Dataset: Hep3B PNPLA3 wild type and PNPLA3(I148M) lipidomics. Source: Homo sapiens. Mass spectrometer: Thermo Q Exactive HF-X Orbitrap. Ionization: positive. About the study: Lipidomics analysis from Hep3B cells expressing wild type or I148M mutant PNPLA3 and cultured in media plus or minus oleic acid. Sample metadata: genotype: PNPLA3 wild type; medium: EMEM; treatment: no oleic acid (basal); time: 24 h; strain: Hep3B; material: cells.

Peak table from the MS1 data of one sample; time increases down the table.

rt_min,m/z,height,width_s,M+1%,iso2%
11.41,764.7102,5.0e6,14,-,-
11.41,765.7272,2.3e6,22,-,-
11.41,753.4915,2.2e6,24,-,-
11.41,758.9477,2.1e6,14,-,-
11.41,758.1709,1.5e6,12,-,-
11.41,584.4729,1.2e6,8,-,-
11.41,339.2892,1.1e6,10,-,-
11.43,653.5497,6.6e6,6,56,-
11.43,752.5018,4.8e6,15,-,-
11.43,913.5796,3.6e6,6,59,-
11.43,1483.0608,2.6e6,12,-,-
11.43,758.7188,1.8e6,11,-,-
11.43,1521.0872,9.9e5,9,-,-
11.44,732.4765,1.9e6,5,-,-
11.44,780.5913,1.1e6,3,-,-
11.46,1509.0898,2.1e6,10,54,-
11.46,796.5245,1.8e6,19,74,-
11.46,628.4978,7.4e5,7,-,-
11.47,723.5104,4.6e6,11,44,-
11.47,1421.0140,1.3e6,8,-,-
11.47,538.5190,1.0e6,7,-,-
11.49,1432.0380,3.6e6,4,67,-
11.49,1448.0684,2.5e6,8,79,-
11.49,282.2790,1.5e6,12,-,-
11.49,523.4722,1.0e6,8,-,-
11.49,1496.0681,9.3e5,4,-,-
11.49,707.4902,8.7e5,7,-,-
11.49,607.3901,8.5e5,5,-,-
11.50,738.5053,3.1e6,8,44,-
11.50,1458.0526,2.5e6,8,89,51
11.50,784.5008,2.0e6,11,-,-
11.50,722.1580,7.5e5,3,-,-
11.52,758.1799,1.2e6,9,-,-
11.52,644.4939,1.1e6,12,-,-
11.52,246.1011,9.4e5,17,-,-
11.52,779.1925,9.0e5,10,-,-
11.53,1501.1025,4.4e6,13,53,-
11.53,880.5898,3.3e6,7,49,-
11.53,822.5390,1.1e6,7,-,-
11.53,636.4966,1.0e6,13,-,-
11.53,1546.0947,9.1e5,8,-,-
11.55,1528.0504,2.2e6,6,145,69
11.55,564.5343,1.1e6,10,-,-
11.55,850.4907,1.0e6,9,-,-
11.55,776.5458,9.7e5,12,-,-
11.55,702.6522,9.4e5,12,-,-
11.55,666.6586,9.0e5,8,-,-
11.55,833.5892,8.8e5,19,-,-
11.55,496.4200,5.9e5,12,-,-
11.55,527.4338,5.5e5,9,-,-
11.56,1624.0772,4.1e6,6,114,60
11.56,792.5817,1.5e6,4,-,-
11.56,1597.1234,1.3e6,18,-,-
11.56,738.3824,1.3e6,18,-,-
11.56,790.5759,1.2e6,13,-,-
11.56,816.5901,1.2e6,8,-,-
11.56,803.6110,1.2e6,9,-,-
11.56,1533.0998,9.3e5,9,-,-
11.56,748.4894,9.1e5,8,-,-
11.58,1554.0718,6.1e6,7,89,52
11.58,1570.1000,2.5e6,9,85,54
11.58,1484.0663,2.2e6,8,95,55
11.58,1578.0689,2.0e6,11,64,-
11.58,805.8151,1.2e6,7,-,-
11.58,819.3563,1.2e6,8,-,-
11.58,1503.1138,8.5e5,11,-,-
11.59,834.5270,4.6e6,10,49,-
11.59,1574.0663,1.8e6,7,89,82
11.59,726.7941,1.2e6,18,-,-
11.59,736.6608,9.4e5,4,-,-
11.59,668.6187,8.9e5,8,-,-
11.59,1561.0699,8.9e5,7,77,-
11.61,764.5309,5.0e6,24,-,-
11.61,765.5251,1.8e6,7,-,-
11.61,683.6092,1.1e6,14,-,-
11.61,731.5400,9.6e5,9,-,-
11.61,762.4869,8.3e5,6,-,-
11.62,1596.1194,1.9e6,16,-,-
11.62,665.5976,1.3e6,10,-,-
11.62,584.4730,8.9e5,9,-,-
11.62,687.6294,6.8e5,5,-,-
11.62,672.5240,6.7e5,6,-,-
11.62,758.9648,6.7e5,9,-,-
11.64,728.5227,4.5e6,8,49,-
11.64,846.6006,2.9e6,10,59,-
11.64,1650.0948,2.1e6,7,90,57
11.64,1580.0837,1.6e6,9,89,-
11.64,770.5082,1.4e6,4,-,-
11.64,864.5703,1.0e6,11,-,-
11.64,1463.0892,8.9e5,4,-,-
11.65,860.5403,2.5e6,6,-,-
11.65,482.4052,1.2e6,22,-,-
11.67,816.5748,6.5e6,7,61,17
11.67,653.5498,4.5e6,11,55,-
11.67,1478.1151,1.9e6,10,99,-
11.67,751.5332,1.4e6,6,-,-
11.67,690.5416,1.4e6,11,-,-
11.67,1496.1515,1.2e6,4,-,-
11.67,1452.1019,1.1e6,7,-,-
11.67,628.4975,5.5e5,6,-,-
11.68,774.5434,4.6e6,9,50,-
11.68,714.9337,1.2e6,9,-,-
11.68,726.2385,1.2e6,4,-,-
11.68,1591.1605,1.2e6,11,-,-
11.68,684.6112,7.2e5,3,-,-
11.69,804.5524,4.0e6,11,64,-
11.69,892.5891,1.8e6,6,47,-
11.69,791.5697,1.7e6,9,-,-
11.69,799.5490,1.5e6,7,-,-
11.69,797.6504,1.0e6,11,-,-
11.69,861.6209,9.5e5,17,-,-
11.71,753.6766,3.4e6,14,-,-
11.71,1485.1598,2.4e6,10,110,57
11.71,1565.1454,1.8e6,11,120,-
11.71,760.7090,1.7e6,11,-,-
11.71,600.4678,8.5e5,10,-,-
11.71,302.7937,8.2e5,11,-,-
11.72,1511.1764,4.0e6,8,92,53
11.72,759.6923,3.9e6,11,-,-
11.72,1473.1588,3.2e6,8,76,-
11.72,615.5346,1.7e6,7,-,-
11.72,1535.1741,1.2e6,3,111,-
11.74,1504.1314,2.5e6,12,85,-
11.74,313.2736,1.8e6,8,-,-
11.74,1623.1405,1.1e6,6,-,-
11.75,826.5586,2.9e6,12,61,-
11.75,751.5999,1.8e6,12,-,-
11.75,1502.1866,1.5e6,6,-,-
11.75,886.6315,1.4e6,13,-,-
11.75,753.9854,1.0e6,8,-,-
11.77,822.5399,2.0e6,22,-,-
11.77,848.6167,1.2e6,17,-,-
11.77,863.5617,7.9e5,9,-,-
11.78,1499.1754,6.2e6,10,82,43
11.78,1561.1902,2.1e6,11,88,73
11.78,753.2379,1.1e6,9,-,-
11.78,302.7907,1.0e6,19,-,-
11.78,644.4939,8.9e5,10,-,-
11.80,1052.7085,2.5e6,8,75,-
11.80,1592.1629,2.5e6,9,87,89
11.81,1568.1627,3.9e6,11,100,43
11.81,830.5666,3.3e6,30,62,-
11.81,791.0452,3.0e6,16,-,-
11.81,778.2028,2.6e6,19,-,-
11.81,740.6440,2.3e6,15,-,-
11.81,881.5951,9.5e5,3,-,-
11.83,1530.1484,6.1e6,11,84,44
11.83,784.6703,4.2e6,15,-,-
11.83,788.5961,2.4e6,17,-,-
11.83,1554.1466,2.2e6,12,95,-
11.83,752.5699,2.0e6,17,-,-
11.83,818.6056,1.5e6,27,-,-
11.83,779.1933,1.5e6,13,-,-
11.83,792.0613,1.3e6,19,-,-
11.83,342.3084,9.7e5,18,-,-
11.84,1492.1297,2.4e6,12,111,46
11.84,570.5475,2.0e6,8,-,-
11.84,852.5728,1.4e6,10,-,-
11.84,823.5434,1.0e6,10,-,-
11.84,1545.1595,8.8e5,8,-,-
11.85,820.6074,1.5e6,8,-,-
11.85,743.6038,1.1e6,16,-,-
11.85,748.5349,9.1e5,11,-,-
11.85,651.5350,8.3e5,14,-,-
11.87,214.3648,2.2e6,15,-,-
11.87,1488.0990,2.0e6,12,-,-
11.87,777.5641,2.0e6,13,-,-
11.87,1495.1426,1.9e6,11,93,-
11.87,1595.1797,1.6e6,10,-,-
11.87,710.5596,1.4e6,11,-,-
11.87,746.1965,8.1e5,7,-,-
11.88,341.3049,3.8e6,12,-,-
11.88,1519.1465,3.6e6,11,87,-
11.88,828.6228,9.9e5,4,-,-
11.90,339.2892,4.4e6,11,26,-
11.90,1550.1163,4.4e6,10,99,71
11.90,794.5942,3.4e6,12,46,-
11.90,367.3207,1.2e6,16,-,-
11.90,741.6353,1.1e6,15,-,-
11.90,1525.1947,8.9e5,6,-,-
11.91,601.5190,4.7e6,7,43,-
11.91,1574.1156,2.1e6,10,85,-
11.91,723.5110,1.0e6,10,-,-
11.91,821.6068,9.1e5,10,-,-
11.91,1486.0774,6.6e5,7,-,-
11.93,1512.0990,4.5e6,9,96,67
11.93,563.5034,2.4e6,10,46,-
11.93,1489.1023,1.8e6,10,-,-
11.93,1470.0538,1.4e6,6,70,82
11.93,591.5348,7.2e5,4,-,-
11.94,1532.0656,6.7e6,6,86,82
11.94,1508.0685,2.8e6,6,94,79
11.94,1655.1112,2.4e6,5,102,69
11.94,911.5628,1.6e6,7,68,-
11.94,1538.1120,1.5e6,17,93,-
11.94,1524.1006,1.2e6,15,110,-
11.94,684.2025,9.8e5,26,-,-
11.96,760.3724,1.5e6,8,-,-
11.96,654.5535,1.4e6,7,-,-
11.96,810.5107,1.0e6,7,-,-
11.96,790.6042,5.9e5,5,-,-
11.97,930.6061,3.9e6,5,53,33
11.97,653.5501,2.1e6,8,-,-
11.97,1536.0927,1.7e6,10,56,-
11.97,913.5789,1.7e6,7,-,-
11.97,1558.0818,9.3e5,10,-,-
11.97,773.6302,8.7e5,15,-,-
11.98,1497.0724,1.2e6,6,87,74
11.98,703.6559,8.5e5,12,-,-
11.98,1496.0699,6.9e5,10,-,-
12.00,693.5615,1.2e6,24,-,-
12.00,777.6013,6.9e5,19,-,-
12.01,790.5376,2.0e6,9,53,-
12.01,1515.1163,1.9e6,15,-,-
12.03,792.5896,3.8e6,23,-,-
12.03,589.5190,1.9e6,9,-,-
12.03,1540.1250,1.2e6,17,-,-
12.04,692.5586,2.9e6,24,-,-
12.04,713.6557,2.5e6,10,65,-
12.04,716.5572,2.2e6,24,-,-
12.04,850.5593,1.1e6,10,-,-
12.04,752.5226,5.9e5,5,-,-
12.04,703.5415,5.7e5,24,-,-
12.06,1521.0682,8.1e5,4,110,-
12.06,1562.1134,5.3e5,15,-,-
12.06,1520.0633,5.2e5,7,-,-
12.07,793.5930,2.2e6,22,-,-
12.07,1344.0800,8.8e5,7,-,-
12.07,639.5341,7.5e5,11,-,-
12.09,1500.0972,1.2e6,13,99,-
12.09,282.2790,9.6e5,10,-,-
12.09,1076.0331,8.4e5,5,71,-
12.09,1313.1092,5.3e5,4,101,-
12.10,613.5189,4.5e6,8,52,13
12.10,264.2684,3.3e6,7,15,-
12.10,776.5170,2.2e6,5,45,-
12.10,1564.1258,8.1e5,9,-,-
12.10,880.5902,7.5e5,6,-,-
12.10,805.5540,7.3e5,20,-,-
12.10,1507.1431,6.5e5,8,-,-
12.10,468.3893,6.1e5,25,-,-
12.10,665.4596,5.3e5,10,-,-
12.11,1098.0137,5.4e6,6,81,35
12.11,502.4982,2.4e6,7,42,-
12.11,570.4574,2.0e6,32,-,-
12.11,576.4751,1.9e6,8,52,-
12.11,1306.0638,1.4e6,8,61,-
12.11,717.5600,1.1e6,18,-,-
12.11,1508.0668,8.1e5,4,148,-
12.13,582.5571,2.2e6,7,34,-
12.13,824.6074,1.7e6,18,32,-
12.13,668.6169,1.0e6,25,-,-
12.13,592.5376,9.1e5,19,-,-
12.13,1345.0833,8.8e5,6,-,-
12.13,693.6864,8.5e5,10,49,-
12.13,802.5354,7.7e5,9,-,-
12.14,818.5673,2.4e6,18,-,-
12.14,864.5755,1.5e6,8,48,-
12.14,702.6512,1.2e6,25,-,-
12.14,707.6041,1.1e6,19,-,-
12.14,688.5202,1.1e6,32,-,-
12.14,565.5188,1.0e6,9,47,-
12.14,890.6559,8.7e5,6,-,-
12.14,1078.7257,7.8e5,7,84,-
12.14,1565.1343,7.5e5,8,-,-
12.14,658.5960,6.8e5,17,-,-
12.14,1568.0838,6.3e5,9,-,-
12.14,438.3787,5.8e5,20,-,-
12.14,526.5193,5.4e5,4,-,-
12.16,767.6280,5.2e5,14,-,-
12.17,858.5224,6.8e5,11,-,-
12.19,837.5460,2.7e6,16,-,-
12.19,918.6066,1.9e6,6,48,-
12.19,641.5497,1.8e6,5,39,-
12.19,658.5099,1.6e6,47,-,-
12.19,482.4052,1.2e6,26,-,-
12.19,653.5496,8.1e5,11,-,-
12.19,723.5103,6.6e5,18,-,-
12.19,791.5706,6.0e5,17,-,-
12.19,738.6465,5.1e5,16,-,-
12.19,1561.1216,5.1e5,7,-,-
12.20,776.5440,4.3e6,13,45,19
12.20,614.4836,2.2e6,34,-,-
12.20,665.5983,1.3e6,26,-,-
12.20,804.5506,1.3e6,19,-,-
12.20,1628.1110,1.0e6,9,103,-
12.20,860.5400,6.7e5,14,52,-
12.20,719.6081,6.7e5,17,-,-
12.20,617.5503,6.0e5,7,-,-
12.22,886.6316,2.4e6,14,60,-
12.22,683.6082,1.5e6,26,60,-
12.22,657.5930,1.1e6,20,-,-
12.22,699.6034,1.0e6,33,-,-
12.22,841.5757,8.0e5,10,-,-
12.23,591.5345,2.1e6,16,-,-
12.23,666.6583,1.2e6,25,-,-
12.23,540.4469,1.1e6,52,-,-
12.23,600.4678,1.0e6,38,-,-
12.23,852.5074,1.0e6,6,-,-
12.23,790.6032,7.4e5,10,-,-
12.23,659.5130,6.9e5,24,-,-
12.25,681.6503,5.2e6,31,-,-
12.25,686.6274,4.4e6,25,28,-
12.25,745.6558,1.7e6,16,-,-
12.25,746.6023,1.4e6,9,47,-
12.25,672.5253,8.8e5,26,44,-
12.25,666.6012,7.1e5,21,-,-
12.25,728.5196,6.0e5,15,-,-
12.26,844.5833,2.1e6,10,50,-
12.26,714.6586,1.4e6,11,-,-
12.26,729.6603,1.2e6,15,55,-
12.26,683.6568,7.2e5,15,-,-
12.26,527.4343,6.5e5,21,-,-
12.26,888.6372,5.8e5,7,-,-
12.26,708.6087,5.1e5,19,-,-
12.28,608.5242,5.8e5,9,53,-
12.28,613.4802,5.5e5,6,-,-
12.28,854.6371,5.3e5,14,-,-
12.29,274.2739,1.3e6,24,23,-
12.29,821.5850,9.9e5,12,-,-
12.29,718.6454,9.8e5,28,52,-
12.29,208.0393,5.5e5,15,-,-
12.30,665.6551,2.2e6,25,-,-
12.30,723.6017,1.7e6,19,55,-
12.30,704.5541,6.0e5,8,-,-
12.30,752.5212,5.5e5,8,-,-
12.32,770.5970,1.0e6,9,-,-
12.32,801.6091,7.6e5,13,-,-
12.33,731.5437,4.2e6,9,-,-
12.33,682.6533,2.4e6,29,-,-
12.33,628.4993,1.1e6,36,-,-
12.33,828.6218,9.8e5,25,-,-
12.33,496.4205,8.9e5,38,-,-
12.33,742.5726,7.7e5,20,-,-
12.33,615.4866,6.1e5,12,-,-
12.33,849.5585,5.1e5,8,-,-
12.35,832.5823,6.2e6,26,58,-
12.35,667.6134,1.8e6,25,-,-
12.35,784.6496,1.6e6,12,-,-
12.35,584.4730,1.1e6,25,-,-
12.35,791.0485,9.2e5,8,45,-
12.35,785.6253,8.2e5,11,-,-
12.35,512.4155,8.0e5,30,-,-
12.35,942.5403,5.8e5,5,-,-
12.37,526.4312,1.7e6,29,-,-
12.37,784.6688,1.3e6,14,-,-
12.37,882.5975,8.3e5,5,-,-
12.37,778.1972,7.8e5,5,-,-
12.37,571.4603,6.6e5,6,-,-
12.37,726.5426,5.5e5,5,-,-
12.38,718.5738,6.5e6,14,36,-
12.38,770.5604,5.0e6,8,-,-
12.38,586.5169,1.7e6,5,41,-
12.38,790.5355,1.2e6,5,-,-
12.38,556.4416,1.0e6,38,-,-
12.38,848.5545,8.3e5,12,-,-
12.38,700.6060,5.5e5,11,-,-
12.39,655.5654,5.4e6,6,44,-
12.39,856.5823,5.1e6,6,50,-
12.39,564.5346,3.5e6,6,38,-
12.39,546.5244,3.4e6,6,51,-
12.39,744.5889,1.6e6,12,-,-
12.39,227.0702,1.3e6,12,-,-
12.39,757.6206,1.3e6,6,-,-
12.39,824.5414,6.3e5,9,-,-
12.41,858.5962,2.7e6,6,-,-
12.41,915.5947,2.2e6,6,72,-
12.42,740.4226,5.5e6,4,-,-
12.42,728.7860,5.3e6,5,-,-
12.42,772.5254,3.0e6,5,71,-
12.42,741.4367,2.5e6,5,-,-
12.42,729.7774,2.2e6,4,-,-
12.42,778.6072,1.0e6,5,-,-
12.44,735.5108,3.4e6,6,-,-
12.44,1568.1622,2.4e6,6,141,-
12.44,1490.1109,2.3e6,4,-,-
12.44,1503.1222,2.0e6,7,51,78
12.44,734.4054,2.0e6,7,-,-
12.44,1594.1751,1.9e6,7,85,-
12.44,632.5250,1.8e6,4,-,-
12.44,1465.1679,1.8e6,6,-,-
12.44,1476.0999,1.5e6,5,102,-
12.44,601.5178,1.3e6,9,-,-
12.45,214.3666,3.1e6,11,-,-
12.45,1624.1436,1.5e6,5,-,-
12.45,1493.1283,1.2e6,5,-,-
12.47,889.5799,5.0e6,5,56,-
12.47,1649.1587,1.8e6,3,98,-
12.48,818.5685,6.5e6,7,63,-
12.48,1519.1468,3.7e6,12,-,-
12.48,1502.1150,2.9e6,10,-,-
12.48,734.1964,2.6e6,6,116,-
12.48,1516.1282,2.1e6,8,115,-
12.48,759.0667,1.3e6,9,-,-
12.50,863.6352,4.0e6,17,-,-
12.50,734.4488,2.9e6,4,-,-
12.53,1526.1150,6.1e6,7,72,85
12.53,1495.0403,1.3e6,5,-,-
12.54,755.4779,4.8e6,11,-,-
12.54,760.4567,4.5e6,12,-,-
